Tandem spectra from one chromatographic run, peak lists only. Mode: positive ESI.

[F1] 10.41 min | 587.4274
BEGIN PEAKS
587.4316, int 100
585.8790, int 6
585.3397, int 4
585.4522, int 4
406.9974, int 4
522.1439, int 4
584.3739, int 4
281.1000, int 3
341.9822, int 3
364.2733, int 3
191.9657, int 3
350.9300, int 3
415.0136, int 3
81.0305, int 3
459.0764, int 3
585.4874, int 3
241.2496, int 3
585.0549, int 3
209.0411, int 3
281.3001, int 3
304.8662, int 3
313.1670, int 3
123.0419, int 2
182.0448, int 2
137.0553, int 2
281.9067, int 2
543.9518, int 2
547.0059, int 2
283.2599, int 2
391.1973, int 2
449.4391, int 2
455.9948, int 2
541.0820, int 2
563.0150, int 2
584.1074, int 2
END PEAKS

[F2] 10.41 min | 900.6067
BEGIN PEAKS
900.6042, int 100
283.2639, int 23
897.6071, int 13
898.8669, int 13
438.7676, int 9
729.5239, int 9
670.9303, int 7
897.1010, int 7
876.2695, int 7
897.6796, int 7
816.0311, int 7
865.1091, int 7
898.6142, int 7
898.1589, int 6
81.0332, int 6
743.4976, int 6
774.3866, int 6
173.0992, int 6
897.2453, int 6
898.5768, int 6
734.5005, int 5
758.9579, int 5
816.5397, int 5
893.4971, int 5
641.0161, int 5
875.5486, int 5
288.9288, int 5
759.4861, int 5
763.5789, int 5
815.5414, int 5
821.5509, int 5
843.5936, int 5
844.0869, int 5
898.3699, int 5
END PEAKS

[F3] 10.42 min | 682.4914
BEGIN PEAKS
682.4875, int 100
680.9753, int 20
680.5087, int 18
679.4573, int 17
677.4691, int 14
676.3314, int 14
228.8165, int 13
166.9977, int 12
197.0807, int 12
384.9108, int 11
548.5997, int 11
288.1282, int 10
344.0681, int 10
345.1380, int 10
116.0851, int 10
311.1069, int 10
637.3024, int 10
671.5833, int 10
279.1578, int 10
342.1963, int 9
352.8989, int 9
508.9450, int 9
431.1877, int 9
648.6170, int 9
663.8256, int 9
679.3000, int 9
173.0789, int 8
670.4518, int 8
END PEAKS

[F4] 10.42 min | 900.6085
BEGIN PEAKS
900.6130, int 100
898.1491, int 10
898.6204, int 9
311.2937, int 7
796.8213, int 6
896.6749, int 5
897.6376, int 5
842.2497, int 5
283.2667, int 5
500.2370, int 5
804.0946, int 5
864.4925, int 5
282.1141, int 4
437.3167, int 4
767.0464, int 4
193.1281, int 4
587.4254, int 4
711.8416, int 4
348.8692, int 4
366.1205, int 4
425.1987, int 4
895.9780, int 4
887.8405, int 4
363.1783, int 4
519.3470, int 4
798.0422, int 4
858.9713, int 4
299.0604, int 4
401.2640, int 4
644.5969, int 4
815.5458, int 4
308.1613, int 3
747.1116, int 3
896.0812, int 3
END PEAKS

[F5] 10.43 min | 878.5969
BEGIN PEAKS
878.5993, int 100
875.0840, int 14
875.6075, int 14
876.6116, int 14
695.0668, int 13
822.0820, int 12
874.8504, int 10
217.1049, int 9
777.4785, int 9
501.0149, int 8
685.8290, int 8
695.4658, int 8
840.5920, int 8
877.0414, int 8
847.0402, int 8
189.0477, int 7
450.2587, int 7
755.5045, int 7
776.0453, int 7
859.1846, int 7
605.8547, int 7
728.2216, int 7
841.3255, int 7
853.5886, int 7
720.5056, int 6
743.4430, int 6
508.9085, int 6
766.5356, int 6
785.3223, int 6
447.3729, int 6
565.4705, int 6
832.7454, int 6
835.5822, int 6
813.0481, int 6
875.5419, int 6
END PEAKS

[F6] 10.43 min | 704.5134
BEGIN PEAKS
704.5037, int 100
702.9921, int 26
701.4866, int 24
702.0115, int 13
701.3869, int 11
349.0983, int 10
700.9902, int 10
272.1204, int 10
366.2682, int 10
108.0821, int 9
397.1217, int 9
698.9849, int 9
309.1682, int 9
153.0522, int 8
349.1866, int 8
309.2828, int 8
473.1223, int 8
702.1614, int 8
309.1340, int 7
688.4608, int 7
337.1745, int 7
676.4701, int 7
291.1517, int 7
138.1086, int 6
267.0204, int 6
515.2867, int 6
534.1681, int 6
535.0464, int 6
555.8623, int 6
702.1022, int 6
262.1122, int 6
353.1223, int 6
612.7839, int 6
END PEAKS

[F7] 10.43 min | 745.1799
BEGIN PEAKS
745.1767, int 100
743.4861, int 21
743.6248, int 21
743.2890, int 18
117.0910, int 16
743.2590, int 16
467.3109, int 15
417.0848, int 14
685.4416, int 14
218.1135, int 14
292.1911, int 14
743.4221, int 13
727.1390, int 12
495.8145, int 12
720.1635, int 12
115.0722, int 11
493.6516, int 11
206.1392, int 11
99.0736, int 10
337.2322, int 10
721.4990, int 10
734.5259, int 10
742.7842, int 10
239.0887, int 10
383.9334, int 10
661.4574, int 10
211.0904, int 9
742.6940, int 9
520.8527, int 9
END PEAKS

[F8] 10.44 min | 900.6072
BEGIN PEAKS
900.6094, int 100
898.1193, int 19
898.6382, int 19
897.6111, int 12
898.8730, int 11
896.5886, int 11
863.0776, int 10
283.2626, int 8
835.0302, int 7
898.7070, int 7
898.3818, int 7
897.3672, int 7
842.8273, int 6
544.2784, int 6
267.1712, int 6
851.8854, int 6
897.0713, int 6
513.3335, int 5
642.9048, int 5
807.5631, int 5
819.5660, int 5
820.5145, int 5
830.0640, int 5
874.5806, int 5
896.3979, int 5
639.2410, int 5
713.9739, int 5
815.0584, int 5
829.5432, int 5
180.0758, int 5
695.4906, int 5
745.9087, int 5
758.4887, int 5
897.9843, int 4
END PEAKS

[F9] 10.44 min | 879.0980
BEGIN PEAKS
879.0963, int 100
877.1030, int 12
875.5941, int 10
311.2981, int 10
876.6131, int 7
217.1003, int 7
146.9969, int 7
175.1393, int 5
877.3549, int 5
825.5693, int 5
876.1237, int 5
840.8422, int 5
796.5284, int 5
809.9081, int 5
876.1946, int 5
801.0373, int 5
218.0265, int 4
644.9315, int 4
776.0316, int 4
283.0633, int 4
452.8057, int 4
606.3642, int 4
463.2474, int 4
739.0328, int 4
377.8253, int 4
835.3001, int 4
874.3348, int 4
244.9962, int 4
529.3211, int 4
794.4777, int 4
842.0901, int 4
439.2045, int 4
799.4184, int 4
875.9189, int 4
670.9704, int 3
673.1080, int 3
END PEAKS

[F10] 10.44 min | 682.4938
BEGIN PEAKS
682.4905, int 100
679.4733, int 36
680.4793, int 21
680.9730, int 16
658.1159, int 13
680.7067, int 13
241.0355, int 13
127.0838, int 12
507.3290, int 12
483.3771, int 12
680.0331, int 12
150.0922, int 11
316.2339, int 10
393.1997, int 10
483.2239, int 10
243.1384, int 10
677.1280, int 10
85.0977, int 9
275.0048, int 9
237.1149, int 9
366.1358, int 9
679.9833, int 9
680.1770, int 8
203.2330, int 8
305.0971, int 8
424.2080, int 8
453.2428, int 8
572.4753, int 8
640.3210, int 8
680.3660, int 8
313.1896, int 7
351.2253, int 7
365.1563, int 7
409.1923, int 7
533.8437, int 7
546.4949, int 7
END PEAKS

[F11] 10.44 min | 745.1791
BEGIN PEAKS
745.1790, int 100
186.1190, int 20
117.0917, int 18
742.4727, int 15
503.3141, int 14
742.5160, int 12
741.5230, int 12
308.2062, int 11
435.2805, int 11
341.1718, int 11
359.7362, int 11
584.3934, int 11
665.4827, int 11
326.1660, int 10
462.7996, int 10
583.4023, int 10
735.4789, int 10
743.4803, int 10
215.1454, int 9
295.1528, int 9
742.3805, int 9
583.8893, int 9
627.1583, int 9
247.1142, int 8
408.2441, int 8
409.0251, int 8
234.9720, int 8
423.2446, int 8
716.4944, int 8
294.2413, int 8
605.7355, int 8
END PEAKS

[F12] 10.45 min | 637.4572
BEGIN PEAKS
637.4590, int 100
635.4468, int 19
635.3369, int 12
635.2659, int 11
213.0586, int 10
635.4906, int 10
426.1442, int 10
502.8412, int 10
489.0015, int 9
385.2522, int 9
635.3943, int 9
155.1919, int 8
454.9871, int 8
121.0588, int 8
399.2199, int 8
634.9544, int 7
226.9527, int 7
249.1533, int 7
102.0721, int 7
474.3311, int 7
269.0914, int 6
358.9766, int 6
463.2042, int 6
613.0281, int 6
570.9943, int 6
571.1752, int 6
599.9723, int 6
609.4307, int 6
222.0324, int 6
341.1508, int 6
381.1771, int 6
589.1339, int 6
END PEAKS

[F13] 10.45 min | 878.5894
BEGIN PEAKS
878.5908, int 100
876.5964, int 17
875.6007, int 9
876.0834, int 6
278.7006, int 6
874.9066, int 6
876.2471, int 5
877.0854, int 5
874.5767, int 5
877.0521, int 5
838.5544, int 5
503.0466, int 4
530.3476, int 4
734.4824, int 4
299.1412, int 4
217.1125, int 4
851.0331, int 4
622.9572, int 4
218.1033, int 4
364.2524, int 4
475.0315, int 3
793.5117, int 3
836.8154, int 3
856.6696, int 3
255.1531, int 3
290.1535, int 3
318.2115, int 3
539.4189, int 3
563.4200, int 3
735.4926, int 3
357.9747, int 3
466.8311, int 3
283.2647, int 3
662.8848, int 3
857.0138, int 3
212.1057, int 3
END PEAKS

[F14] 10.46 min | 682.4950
BEGIN PEAKS
682.4965, int 100
680.9592, int 20
680.4547, int 17
680.7057, int 9
680.7561, int 9
679.4511, int 7
675.2211, int 7
118.9972, int 7
489.2046, int 7
137.0598, int 6
296.1882, int 6
120.9910, int 6
275.1512, int 6
361.0094, int 6
371.0555, int 6
429.3033, int 6
679.3139, int 6
337.1518, int 6
368.9585, int 6
607.4051, int 6
664.4418, int 6
205.9183, int 6
221.1485, int 6
334.2439, int 6
495.2664, int 6
498.8869, int 6
273.1938, int 5
489.5980, int 5
617.0949, int 5
513.0475, int 5
END PEAKS

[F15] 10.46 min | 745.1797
BEGIN PEAKS
745.1832, int 100
743.5129, int 19
438.2870, int 13
725.8341, int 10
693.2725, int 10
742.3432, int 10
742.5300, int 9
525.3503, int 9
302.7238, int 9
266.1084, int 8
675.1252, int 8
648.0088, int 7
244.1593, int 7
291.1757, int 7
381.0025, int 7
659.9406, int 7
508.4204, int 7
575.0376, int 7
726.1661, int 7
326.1363, int 6
626.3747, int 6
250.1096, int 6
371.2468, int 6
742.7408, int 6
END PEAKS

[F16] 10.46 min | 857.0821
BEGIN PEAKS
857.0773, int 100
854.5936, int 23
854.0930, int 19
854.6369, int 19
283.2669, int 15
855.5787, int 15
853.0832, int 14
815.8049, int 14
838.2952, int 14
841.0798, int 13
855.1082, int 11
377.0502, int 10
770.5540, int 10
195.0625, int 10
465.2832, int 10
526.8292, int 10
795.4844, int 10
189.0093, int 9
773.0563, int 9
784.5536, int 9
833.8175, int 9
379.1671, int 9
768.9569, int 9
854.5131, int 9
581.2984, int 9
818.5145, int 9
447.2226, int 8
311.3090, int 8
429.1226, int 8
745.1542, int 8
777.5579, int 8
853.6044, int 8
403.1880, int 7
423.2475, int 7
748.5317, int 7
END PEAKS

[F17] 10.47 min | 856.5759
BEGIN PEAKS
856.5840, int 100
854.0955, int 21
312.2994, int 12
840.5820, int 11
852.5502, int 9
852.9028, int 9
821.5724, int 8
169.1986, int 7
774.0319, int 7
745.8399, int 7
854.3862, int 7
778.0530, int 7
592.7966, int 6
655.9160, int 6
811.3044, int 6
853.2210, int 6
268.9750, int 6
359.2204, int 6
775.9998, int 6
811.5520, int 6
469.1249, int 5
735.0225, int 5
754.9302, int 5
731.9732, int 5
805.5203, int 5
855.0489, int 5
205.0493, int 5
594.8908, int 5
778.5351, int 5
854.7692, int 5
265.1064, int 5
322.0444, int 5
853.0891, int 5
853.5715, int 5
854.5495, int 5
847.4899, int 4
END PEAKS

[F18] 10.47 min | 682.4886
BEGIN PEAKS
682.4915, int 100
680.0183, int 10
679.4762, int 8
268.1697, int 8
147.0090, int 8
680.2161, int 8
306.2514, int 8
680.8124, int 8
680.9740, int 8
328.0735, int 7
679.0036, int 7
492.2413, int 7
142.9480, int 6
680.5934, int 6
236.9400, int 6
243.0614, int 6
480.5500, int 6
618.4114, int 6
633.3871, int 6
426.2491, int 6
643.0079, int 6
333.1682, int 6
362.9364, int 6
365.0360, int 6
426.3933, int 5
438.7984, int 5
678.4731, int 5
447.3141, int 5
82.9460, int 5
549.3622, int 5
END PEAKS

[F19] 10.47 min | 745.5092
BEGIN PEAKS
745.5099, int 100
139.0801, int 14
743.7700, int 12
117.0885, int 11
743.4847, int 11
729.0048, int 11
656.7526, int 10
737.5098, int 10
204.9965, int 10
270.9821, int 10
687.0494, int 9
743.3838, int 9
454.2881, int 9
306.2047, int 8
743.2921, int 8
175.1389, int 7
500.2639, int 7
726.1867, int 7
743.8576, int 7
163.1137, int 7
660.9849, int 7
742.4964, int 7
743.5868, int 7
137.0527, int 7
742.2493, int 6
END PEAKS

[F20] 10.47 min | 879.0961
BEGIN PEAKS
879.0941, int 100
797.0776, int 12
875.6281, int 12
283.2599, int 11
217.0985, int 9
840.7163, int 9
760.4169, int 9
837.3401, int 9
877.1389, int 9
839.7178, int 8
751.0288, int 8
875.0726, int 8
876.6131, int 8
157.1283, int 7
233.0207, int 7
175.1268, int 7
877.4549, int 7
425.9440, int 7
876.5585, int 7
458.3143, int 6
745.1546, int 6
428.8522, int 6
592.3139, int 6
839.0905, int 6
859.4784, int 6
876.1053, int 6
821.2421, int 6
840.1012, int 6
841.5569, int 6
203.0511, int 6
571.9429, int 6
727.0120, int 6
841.9483, int 6
398.1833, int 5
424.0305, int 5
END PEAKS

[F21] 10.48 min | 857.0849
BEGIN PEAKS
857.0801, int 100
853.5918, int 20
854.1096, int 6
750.7476, int 5
855.1154, int 5
311.3026, int 5
750.1552, int 5
371.2349, int 4
797.2931, int 4
727.4882, int 4
814.3721, int 4
569.2599, int 4
834.8666, int 4
426.8580, int 4
840.5870, int 4
844.7473, int 4
853.5470, int 4
805.5535, int 4
811.5546, int 4
819.0366, int 3
157.1219, int 3
510.9628, int 3
648.1860, int 3
744.8522, int 3
752.0577, int 3
847.3405, int 3
849.1024, int 3
854.8728, int 3
493.3528, int 3
713.0176, int 3
797.5482, int 3
813.5921, int 3
468.9844, int 3
627.2106, int 3
782.2746, int 3
837.6100, int 3
END PEAKS

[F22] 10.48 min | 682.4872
BEGIN PEAKS
682.4910, int 100
680.4750, int 14
680.9707, int 11
680.1575, int 11
645.4534, int 11
680.4276, int 10
680.5292, int 10
153.0525, int 8
549.1302, int 8
618.8444, int 8
457.8254, int 7
464.8993, int 7
680.8859, int 7
374.1260, int 7
595.2908, int 7
678.9725, int 7
517.2710, int 7
587.9237, int 7
610.9924, int 7
217.0111, int 6
553.3292, int 6
680.0124, int 6
548.8567, int 6
656.9930, int 6
209.0409, int 6
364.9930, int 6
END PEAKS

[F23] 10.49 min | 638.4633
BEGIN PEAKS
638.4620, int 100
636.9357, int 20
635.4276, int 18
367.1751, int 14
352.7108, int 12
613.4422, int 12
217.1086, int 12
162.9921, int 11
563.4062, int 11
635.2775, int 10
311.1080, int 10
423.2609, int 10
599.3763, int 10
636.3820, int 9
499.4050, int 9
611.8966, int 9
137.0560, int 9
223.9599, int 9
418.3642, int 9
453.2597, int 9
383.1555, int 8
499.3132, int 8
557.1293, int 8
119.9521, int 8
418.3217, int 8
608.3181, int 8
277.0374, int 7
382.1882, int 7
551.2101, int 7
635.3781, int 7
192.0139, int 6
235.0931, int 6
289.0995, int 6
END PEAKS

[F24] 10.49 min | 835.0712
BEGIN PEAKS
835.0698, int 100
833.5660, int 32
831.5643, int 31
832.6135, int 19
832.0605, int 15
811.3086, int 13
309.2723, int 13
507.7771, int 13
539.3132, int 13
818.6410, int 12
622.8943, int 12
573.0597, int 11
793.2095, int 11
502.8180, int 11
546.9639, int 11
616.4070, int 11
701.4773, int 11
186.1211, int 10
806.5610, int 10
429.2203, int 9
833.4077, int 9
197.0681, int 9
663.1478, int 9
686.1213, int 9
800.0459, int 9
821.4855, int 9
311.1165, int 8
321.1405, int 8
806.0416, int 8
810.1046, int 8
138.0269, int 8
814.7106, int 8
END PEAKS

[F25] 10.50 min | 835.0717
BEGIN PEAKS
835.0726, int 100
832.0811, int 18
833.0750, int 11
833.5214, int 10
831.5757, int 9
832.5781, int 8
832.6527, int 6
795.0288, int 6
554.4084, int 6
473.9895, int 5
399.3049, int 5
173.0765, int 5
831.0942, int 5
831.3634, int 5
398.1779, int 5
674.3679, int 5
174.0882, int 4
334.2340, int 4
442.1446, int 4
771.0041, int 4
829.5698, int 4
749.5457, int 4
815.5427, int 4
142.9934, int 4
413.2597, int 4
826.3834, int 4
474.3251, int 4
800.0436, int 4
806.4583, int 4
END PEAKS

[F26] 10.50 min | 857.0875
BEGIN PEAKS
857.0795, int 100
854.5960, int 20
854.0966, int 12
855.0767, int 12
752.1779, int 11
855.5834, int 10
309.2816, int 7
283.2639, int 7
811.5922, int 6
811.2927, int 6
797.5755, int 6
329.2241, int 5
822.5797, int 5
212.0991, int 5
501.3529, int 5
729.8207, int 5
235.1506, int 5
821.5839, int 5
840.9365, int 5
398.9442, int 5
728.9720, int 5
247.0457, int 4
391.2190, int 4
729.1908, int 4
774.5405, int 4
835.0322, int 4
844.8339, int 4
641.4156, int 4
672.7749, int 4
771.9774, int 4
776.0042, int 4
819.0596, int 4
853.5646, int 4
265.1037, int 4
404.9604, int 4
853.4042, int 4
END PEAKS

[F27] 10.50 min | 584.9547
BEGIN PEAKS
325.1743, int 100
583.2803, int 84
447.2248, int 77
582.4866, int 77
309.3058, int 68
475.9990, int 68
268.1054, int 66
582.3240, int 66
134.9991, int 61
217.1076, int 59
247.0907, int 59
282.1109, int 57
251.0895, int 55
265.2103, int 55
421.1343, int 55
223.1017, int 50
267.1346, int 50
271.1469, int 50
569.1906, int 50
125.0842, int 48
199.9959, int 48
319.2131, int 48
360.9886, int 48
464.2631, int 48
583.3717, int 48
307.1529, int 45
355.1523, int 45
446.2225, int 45
489.1691, int 45
498.2422, int 45
553.4284, int 45
564.9576, int 45
END PEAKS
